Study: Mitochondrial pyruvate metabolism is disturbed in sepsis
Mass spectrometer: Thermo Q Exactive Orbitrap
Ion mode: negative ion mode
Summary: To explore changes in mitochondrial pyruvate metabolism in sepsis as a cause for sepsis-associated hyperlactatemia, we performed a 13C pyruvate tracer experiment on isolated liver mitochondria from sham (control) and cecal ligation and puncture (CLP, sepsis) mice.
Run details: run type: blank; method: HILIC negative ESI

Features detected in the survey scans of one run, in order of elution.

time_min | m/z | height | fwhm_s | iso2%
29.83 | 224.165 | 2.5e6 | 21 | -
29.84 | 661.384 | 5.9e6 | 11 | -
29.84 | 113.024 | 2.3e6 | 15 | -
29.84 | 305.211 | 2.0e6 | 19 | -
29.84 | 679.472 | 1.2e6 | 5 | -
29.85 | 305.174 | 1.2e6 | 12 | -
29.86 | 346.248 | 6.7e6 | 14 | -
29.86 | 705.409 | 2.7e6 | 11 | -
29.86 | 428.312 | 1.5e6 | 15 | -
29.86 | 140.108 | 1.3e6 | 19 | -
29.87 | 557.454 | 1.6e6 | 12 | -
29.88 | 414.285 | 5.1e6 | 17 | -
29.88 | 360.227 | 2.6e6 | 11 | -
29.88 | 356.234 | 1.8e6 | 11 | -
29.88 | 192.139 | 1.5e6 | 30 | -
29.88 | 382.295 | 1.4e6 | 21 | -
29.88 | 466.336 | 1.2e6 | 27 | -
29.89 | 389.256 | 9.4e6 | 10 | 27
29.89 | 437.107 | 6.9e6 | 55 | -
29.89 | 330.227 | 5.4e6 | 15 | -
29.89 | 439.104 | 3.3e6 | 56 | -
29.89 | 320.198 | 3.0e6 | 11 | -
29.89 | 399.358 | 1.9e6 | 30 | -
29.89 | 390.300 | 1.7e6 | 14 | -
29.89 | 443.348 | 1.7e6 | 14 | -
29.89 | 372.274 | 1.5e6 | 21 | -
29.89 | 749.435 | 1.5e6 | 11 | -
29.90 | 435.358 | 7.6e6 | 14 | -
29.90 | 421.379 | 3.1e6 | 24 | -
29.90 | 602.491 | 1.4e6 | 16 | -
29.90 | 473.338 | 1.4e6 | 104 | -
29.91 | 338.268 | 3.4e6 | 14 | -
29.91 | 537.410 | 1.2e6 | 17 | -
29.92 | 296.222 | 1.6e7 | 13 | -
29.92 | 139.076 | 6.5e6 | 13 | -
29.92 | 399.285 | 5.0e6 | 17 | -
29.92 | 269.211 | 4.6e6 | 12 | -
29.92 | 422.338 | 2.0e6 | 14 | -
29.92 | 418.306 | 1.8e6 | 14 | -
29.92 | 426.321 | 1.7e6 | 18 | -
